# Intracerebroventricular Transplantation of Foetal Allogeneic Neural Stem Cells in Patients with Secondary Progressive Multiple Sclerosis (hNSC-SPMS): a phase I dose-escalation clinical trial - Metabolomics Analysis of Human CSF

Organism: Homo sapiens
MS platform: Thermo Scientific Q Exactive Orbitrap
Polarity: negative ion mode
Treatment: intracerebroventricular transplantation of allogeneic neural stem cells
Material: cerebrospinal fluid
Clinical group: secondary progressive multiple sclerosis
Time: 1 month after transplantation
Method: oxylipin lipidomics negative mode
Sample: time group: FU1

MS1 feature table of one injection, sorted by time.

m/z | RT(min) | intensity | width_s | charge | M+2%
154.9827 | 0.54 | 5.8e4 | 4 | - | -
308.9055 | 0.54 | 5.6e4 | 4 | - | -
434.8672 | 0.54 | 5.0e4 | 3 | - | -
314.9701 | 0.54 | 5.0e4 | 3 | - | -
405.8644 | 0.54 | 4.8e4 | 3 | - | -
332.9634 | 0.54 | 4.7e4 | 2 | - | -
280.9051 | 0.54 | 4.2e4 | 2 | - | -
261.0470 | 0.54 | 4.1e4 | 3 | - | -
168.9985 | 0.54 | 4.1e4 | 3 | - | -
313.9221 | 0.54 | 4.0e4 | 3 | - | -
178.9483 | 0.54 | 3.9e4 | 3 | - | -
265.8776 | 0.54 | 3.8e4 | 3 | - | -
220.9238 | 0.54 | 3.7e4 | 2 | - | -
260.9508 | 0.54 | 3.5e4 | 2 | - | -
309.9046 | 0.54 | 3.5e4 | 3 | - | -
230.1045 | 0.54 | 3.4e4 | 25 | - | -
459.8709 | 0.54 | 3.0e4 | 2 | - | -
172.9934 | 0.54 | 3.0e4 | 2 | - | -
153.9987 | 0.54 | 3.0e4 | 3 | - | -
273.9111 | 0.54 | 3.0e4 | 3 | - | -
597.0111 | 0.54 | 2.9e4 | 3 | - | -
607.0397 | 0.54 | 2.9e4 | 3 | - | -
170.0927 | 0.54 | 2.7e4 | 9 | - | -
237.0992 | 0.54 | 2.7e4 | 23 | - | -
381.0538 | 0.54 | 2.7e4 | 2 | - | -
670.0297 | 0.54 | 2.5e4 | 5 | - | -
148.9488 | 0.55 | 3.0e5 | 4 | 1 | 39
262.9304 | 0.55 | 2.7e5 | 3 | 1 | 56
114.9874 | 0.55 | 2.1e5 | 4 | - | -
284.9957 | 0.55 | 2.0e5 | 3 | 1 | 28
164.9342 | 0.55 | 1.8e5 | 4 | - | -
322.9417 | 0.55 | 1.8e5 | 3 | 1 | 31
307.9073 | 0.55 | 1.7e5 | 4 | - | -
389.8869 | 0.55 | 1.3e5 | 3 | - | -
384.9605 | 0.55 | 1.2e5 | 3 | - | -
276.9543 | 0.55 | 8.3e4 | 3 | - | -
216.9690 | 0.55 | 8.2e4 | 3 | - | -
139.9830 | 0.55 | 7.2e4 | 4 | - | -
263.9176 | 0.55 | 6.7e4 | 3 | - | -
516.8976 | 0.55 | 6.7e4 | 2 | - | -
421.8881 | 0.55 | 6.3e4 | 3 | - | -
256.9641 | 0.55 | 6.2e4 | 3 | - | -
243.9799 | 0.55 | 5.5e4 | 3 | - | -
502.9181 | 0.55 | 5.1e4 | 2 | - | -
398.9757 | 0.55 | 5.1e4 | 2 | - | -
400.9380 | 0.55 | 4.9e4 | 2 | - | -
175.9680 | 0.55 | 4.6e4 | 3 | - | -
248.9190 | 0.55 | 4.3e4 | 3 | - | -
330.9756 | 0.55 | 4.2e4 | 3 | - | -
230.9088 | 0.55 | 4.0e4 | 3 | - | -
116.9849 | 0.55 | 4.0e4 | 3 | - | -
205.0021 | 0.55 | 3.9e4 | 3 | - | -
517.8988 | 0.55 | 3.9e4 | 2 | - | -
369.9604 | 0.55 | 3.7e4 | 2 | - | -
122.9509 | 0.55 | 3.7e4 | 3 | - | -
292.9301 | 0.55 | 3.7e4 | 2 | - | -
391.8836 | 0.55 | 3.5e4 | 2 | - | -
290.9414 | 0.55 | 3.4e4 | 3 | - | -
200.0046 | 0.55 | 3.4e4 | 3 | - | -
275.0628 | 0.55 | 3.0e4 | 2 | - | -
426.9191 | 0.55 | 2.9e4 | 2 | - | -
330.9492 | 0.55 | 2.9e4 | 2 | - | -
218.9666 | 0.55 | 2.9e4 | 2 | - | -
166.9319 | 0.55 | 2.9e4 | 1 | - | -
266.9249 | 0.55 | 2.7e4 | 2 | - | -
325.8890 | 0.55 | 2.6e4 | 3 | - | -
416.9101 | 0.55 | 2.5e4 | 1 | - | -
294.9022 | 0.55 | 2.4e4 | 3 | - | -
131.9834 | 0.55 | 2.4e5 | 4 | - | -
217.0202 | 0.55 | 1.6e5 | 4 | - | -
120.9536 | 0.55 | 1.4e5 | 4 | - | -
278.9152 | 0.55 | 1.2e5 | 3 | - | -
358.9448 | 0.55 | 1.1e5 | 3 | - | -
155.9780 | 0.55 | 1.1e5 | 4 | - | -
126.9876 | 0.55 | 9.0e4 | 4 | - | -
184.9028 | 0.55 | 8.3e4 | 4 | - | -
231.9161 | 0.55 | 7.4e4 | 3 | - | -
501.9218 | 0.55 | 6.3e4 | 2 | - | -
472.9252 | 0.55 | 6.1e4 | 2 | - | -
269.9596 | 0.55 | 6.0e4 | 3 | - | -
234.9350 | 0.55 | 5.8e4 | 3 | - | -
361.8921 | 0.55 | 5.5e4 | 3 | - | -
316.9855 | 0.55 | 5.1e4 | 3 | - | -
305.9275 | 0.55 | 4.9e4 | 3 | - | -
289.9495 | 0.55 | 4.8e4 | 3 | - | -
390.9171 | 0.55 | 4.5e4 | 2 | - | -
359.9458 | 0.55 | 4.4e4 | 2 | - | -
185.0300 | 0.55 | 4.3e4 | 3 | - | -
422.8871 | 0.55 | 4.0e4 | 3 | - | -
298.8843 | 0.55 | 4.0e4 | 2 | - | -
197.0049 | 0.55 | 3.8e4 | 3 | - | -
473.9261 | 0.55 | 3.7e4 | 2 | - | -
310.9862 | 0.55 | 3.6e4 | 2 | - | -
518.8947 | 0.55 | 3.5e4 | 1 | - | -
289.9231 | 0.55 | 3.1e4 | 3 | - | -
210.9497 | 0.55 | 3.0e4 | 3 | - | -
680.0578 | 0.55 | 2.9e4 | 5 | - | -
144.9982 | 0.55 | 2.5e4 | 2 | - | -
129.0033 | 0.56 | 1.8e5 | 4 | - | -
500.9204 | 0.56 | 1.0e5 | 3 | - | -
164.9437 | 0.56 | 9.8e4 | 4 | - | -
255.9802 | 0.56 | 8.5e4 | 3 | - | -
278.9251 | 0.56 | 8.4e4 | 3 | - | -
529.0911 | 0.56 | 7.6e4 | 3 | 1 | -
294.9465 | 0.56 | 6.3e4 | 3 | - | -
102.9874 | 0.56 | 5.9e4 | 4 | - | -
385.9619 | 0.56 | 5.4e4 | 2 | - | -
243.0360 | 0.56 | 4.5e4 | 3 | - | -
253.9645 | 0.56 | 4.3e4 | 3 | - | -
297.8784 | 0.56 | 4.2e4 | 3 | - | -
247.0311 | 0.56 | 4.0e4 | 3 | - | -
280.9124 | 0.56 | 3.9e4 | 2 | - | -
235.9216 | 0.56 | 3.7e4 | 2 | - | -
474.9227 | 0.56 | 3.6e4 | 2 | - | -
331.0016 | 0.56 | 3.6e4 | 2 | - | -
498.9409 | 0.56 | 2.6e4 | 2 | - | -
203.0044 | 0.56 | 2.3e5 | 4 | - | -
426.9321 | 0.56 | 7.8e4 | 3 | - | -
279.9123 | 0.56 | 5.6e4 | 4 | - | -
142.9826 | 0.56 | 5.5e4 | 4 | - | -
236.9325 | 0.56 | 3.9e4 | 2 | - | -
115.9881 | 0.56 | 3.0e4 | 3 | - | -
232.9231 | 0.57 | 1.0e5 | 4 | - | -
343.8938 | 0.57 | 8.9e4 | 4 | - | -
232.9315 | 0.57 | 7.1e4 | 2 | - | -
338.9674 | 0.57 | 6.9e4 | 3 | - | -
457.8745 | 0.57 | 6.4e4 | 3 | - | -
239.1149 | 0.57 | 4.2e4 | 1 | - | -
340.9466 | 0.58 | 2.2e5 | 2 | 1 | -
292.9746 | 0.58 | 1.6e5 | 1 | - | -
270.9923 | 0.58 | 1.4e5 | 2 | - | -
173.1035 | 0.58 | 8.9e4 | 4 | - | -
380.9391 | 0.58 | 8.7e4 | 2 | - | -
285.0079 | 0.58 | 5.8e4 | 2 | - | -
612.8961 | 0.58 | 2.6e5 | 1 | 1 | -
680.8837 | 0.58 | 1.9e5 | 2 | 1 | -
352.9122 | 0.58 | 1.7e5 | 1 | - | -
411.8810 | 0.58 | 1.6e5 | 2 | - | -
406.9671 | 0.58 | 1.2e5 | 2 | - | -
159.9811 | 0.58 | 1.0e5 | 6 | - | -
193.9260 | 0.58 | 9.6e4 | 2 | - | -
241.0916 | 0.58 | 9.5e4 | 2 | - | -
306.9899 | 0.58 | 8.9e4 | 2 | - | -
274.8856 | 0.58 | 7.2e4 | 1 | - | -
260.9180 | 0.58 | 4.1e4 | 5 | - | -
334.9460 | 0.58 | 3.4e4 | 2 | - | -
326.9034 | 0.59 | 2.4e5 | 2 | - | -
365.8880 | 0.59 | 2.3e5 | 2 | - | -
396.8909 | 0.59 | 1.9e5 | 2 | - | -
194.9731 | 0.59 | 1.7e5 | 2 | - | -
258.9158 | 0.59 | 1.3e5 | 2 | - | -
433.8755 | 0.59 | 1.3e5 | 2 | - | -
322.9138 | 0.59 | 1.2e5 | 2 | - | -
462.8783 | 0.59 | 1.2e5 | 2 | - | -
748.8709 | 0.59 | 1.2e5 | 2 | - | -
254.9263 | 0.59 | 1.2e5 | 2 | - | -
501.8629 | 0.59 | 1.1e5 | 2 | - | -
261.9142 | 0.59 | 1.1e5 | 2 | - | -
145.0972 | 0.59 | 1.1e5 | 3 | - | -
297.9006 | 0.59 | 1.1e5 | 2 | - | -
224.9990 | 0.59 | 1.0e5 | 3 | - | -
328.9039 | 0.59 | 9.1e4 | 2 | - | -
666.8409 | 0.59 | 8.9e4 | 2 | - | -
390.8906 | 0.59 | 7.5e4 | 3 | - | -
342.8729 | 0.59 | 7.1e4 | 2 | - | -
154.9952 | 0.59 | 7.0e4 | 2 | - | -
532.8661 | 0.59 | 6.8e4 | 3 | - | -
390.9026 | 0.59 | 6.8e4 | 2 | - | -
142.9950 | 0.59 | 6.6e4 | 2 | - | -
420.9832 | 0.59 | 6.3e4 | 2 | - | -
398.8861 | 0.59 | 5.8e4 | 2 | - | -
491.9335 | 0.59 | 5.2e4 | 2 | - | -
478.8474 | 0.59 | 4.8e4 | 1 | - | -
155.9904 | 0.59 | 4.6e4 | 2 | - | -
330.8991 | 0.59 | 4.1e4 | 1 | - | -
292.9869 | 0.59 | 3.1e5 | 2 | - | -
496.9500 | 0.59 | 2.8e5 | 2 | - | -
564.9374 | 0.59 | 2.5e5 | 2 | - | -
428.9615 | 0.59 | 2.5e5 | 2 | - | -
700.9125 | 0.59 | 2.1e5 | 2 | - | -
329.9016 | 0.59 | 1.5e5 | 2 | - | -
772.8651 | 0.59 | 1.5e5 | 2 | - | -
768.8994 | 0.59 | 1.3e5 | 2 | - | -
304.9480 | 0.59 | 1.3e5 | 2 | - | -
213.0849 | 0.59 | 1.2e5 | 2 | - | -
322.9043 | 0.59 | 1.1e5 | 2 | - | -
598.8530 | 0.59 | 9.9e4 | 2 | - | -
530.8657 | 0.59 | 9.5e4 | 2 | - | -
196.9712 | 0.59 | 7.8e4 | 2 | - | -
129.9745 | 0.59 | 7.6e4 | 2 | - | -
734.8286 | 0.59 | 7.5e4 | 2 | - | -
464.8783 | 0.59 | 7.1e4 | 2 | - | -
171.0014 | 0.59 | 6.8e4 | 2 | - | -
465.8761 | 0.59 | 6.6e4 | 2 | - | -
600.8543 | 0.59 | 6.2e4 | 2 | - | -
533.8642 | 0.59 | 6.1e4 | 2 | - | -
458.8772 | 0.59 | 6.0e4 | 2 | - | -
333.9381 | 0.59 | 5.9e4 | 1 | - | -
287.9710 | 0.59 | 5.1e4 | 2 | - | -
346.9583 | 0.59 | 5.1e4 | 1 | - | -
